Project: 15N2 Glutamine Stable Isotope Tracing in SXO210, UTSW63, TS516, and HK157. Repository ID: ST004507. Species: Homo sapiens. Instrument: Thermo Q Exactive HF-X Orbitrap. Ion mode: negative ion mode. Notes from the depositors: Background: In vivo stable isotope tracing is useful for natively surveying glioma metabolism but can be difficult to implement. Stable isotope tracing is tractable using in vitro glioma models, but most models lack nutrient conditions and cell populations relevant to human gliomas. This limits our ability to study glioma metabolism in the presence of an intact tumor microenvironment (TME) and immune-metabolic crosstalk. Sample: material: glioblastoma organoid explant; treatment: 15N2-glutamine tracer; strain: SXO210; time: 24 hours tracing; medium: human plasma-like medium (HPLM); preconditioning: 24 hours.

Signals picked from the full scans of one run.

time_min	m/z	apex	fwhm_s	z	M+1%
8.26	163.004	1.0e5	18	-	-
8.26	246.981	6.7e4	10	-	-
8.26	97.029	5.6e4	7	-	-
8.28	121.004	6.6e5	34	-	-
8.28	388.014	1.9e5	7	-	-
8.28	271.105	8.7e4	11	-	-
8.28	269.004	8.4e4	17	-	-
8.30	174.088	1.0e6	5	-	-
8.30	346.056	3.7e5	10	-	-
8.30	144.975	1.4e5	46	-	-
8.30	664.118	1.2e5	10	-	-
8.30	178.972	9.5e4	7	-	-
8.30	153.030	8.4e4	16	-	-
8.30	269.248	7.0e4	10	-	-
8.32	78.959	9.7e5	9	-	-
8.32	146.045	8.4e5	5	-	-
8.32	131.082	6.8e5	9	-	-
8.32	228.064	1.3e5	7	-	-
8.32	129.092	1.3e5	76	-	-
8.32	72.009	1.2e5	32	-	-
8.32	345.141	9.8e4	7	-	-
8.33	182.059	3.1e5	8	-	-
8.33	244.059	3.0e5	9	-	-
8.33	122.985	1.9e5	8	-	-
8.33	366.014	1.8e5	8	-	-
8.33	114.980	1.1e5	50	-	-
8.35	123.902	1.0e6	39	-	-
8.35	306.065	3.0e5	7	-	-
8.35	98.967	2.2e5	7	-	-
8.35	350.040	1.9e5	7	-	-
8.35	166.018	1.6e5	7	-	-
8.35	127.897	1.5e5	34	-	-
8.35	218.035	1.4e5	8	-	-
8.35	147.946	1.4e5	18	-	-
8.37	305.976	4.4e5	11	-	-
8.37	225.252	3.9e5	10	-	-
8.37	125.899	2.5e5	33	-	-
8.37	159.066	2.0e5	13	-	-
8.37	329.056	2.0e5	11	-	-
8.37	233.030	1.2e5	7	-	-
8.37	84.009	8.9e4	26	-	-
8.37	212.835	8.0e4	6	-	-
8.39	635.142	3.0e5	10	-	-
8.39	369.987	2.6e5	8	-	-
8.39	195.051	2.4e5	11	-	-
8.39	410.050	2.0e5	14	-	-
8.39	147.030	2.0e5	16	-	-
8.39	129.032	1.8e5	7	-	-
8.39	115.004	1.3e5	15	-	-
8.39	160.007	1.2e5	8	-	-
8.39	489.142	1.1e5	5	-	-
8.39	71.014	1.0e5	19	-	-
8.39	164.462	8.7e4	14	-	-
8.39	99.020	8.4e4	26	-	-
8.39	137.003	8.2e4	5	-	-
8.39	269.212	6.9e4	15	-	-
8.41	77.040	5.4e5	22	-	-
8.41	125.900	5.4e5	22	-	-
8.41	367.990	4.8e5	9	-	-
8.41	228.099	2.7e5	9	-	-
8.41	673.099	2.5e5	6	-	-
8.41	371.985	1.6e5	9	-	-
8.41	76.521	1.2e5	6	-	-
8.41	695.081	1.1e5	7	-	-
8.41	143.046	1.0e5	8	-	-
8.41	77.821	8.9e4	23	-	-
8.41	89.040	7.9e4	8	-	-
8.43	114.936	3.4e5	40	-	-
8.43	288.066	3.3e5	11	-	-
8.43	254.078	2.8e5	10	-	-
8.43	242.966	1.6e5	19	-	-
8.43	76.520	1.5e5	14	-	-
8.43	266.005	1.4e5	14	-	-
8.43	519.075	1.1e5	10	-	-
8.45	106.041	9.2e5	7	-	-
8.45	129.032	5.9e5	9	-	-
8.45	184.002	3.7e5	9	-	-
8.45	316.078	2.9e5	8	-	-
8.45	513.067	2.5e5	8	-	-
8.45	497.093	2.5e5	9	-	-
8.45	375.019	2.4e5	8	-	-
8.45	124.040	2.2e5	196	-	-
8.45	240.969	2.1e5	29	-	-
8.45	306.178	1.9e5	13	-	-
8.45	321.037	1.9e5	7	-	-
8.45	223.028	1.8e5	58	-	-
8.45	250.031	1.7e5	18	-	-
8.45	119.011	1.6e5	58	-	-
8.45	94.995	1.6e5	16	-	-
8.45	100.004	1.5e5	17	-	-
8.45	140.035	9.2e4	27	-	-
8.45	102.075	9.1e4	6	-	-
8.47	109.041	7.8e5	6	-	-
8.47	83.025	7.0e5	6	-	-
8.47	337.063	5.3e5	7	-	-
8.47	103.053	5.1e5	8	-	-
8.47	331.055	4.7e5	8	-	-
8.47	165.004	4.0e5	46	-	-
8.47	132.057	3.5e5	10	-	-
8.47	353.037	3.4e5	8	-	-
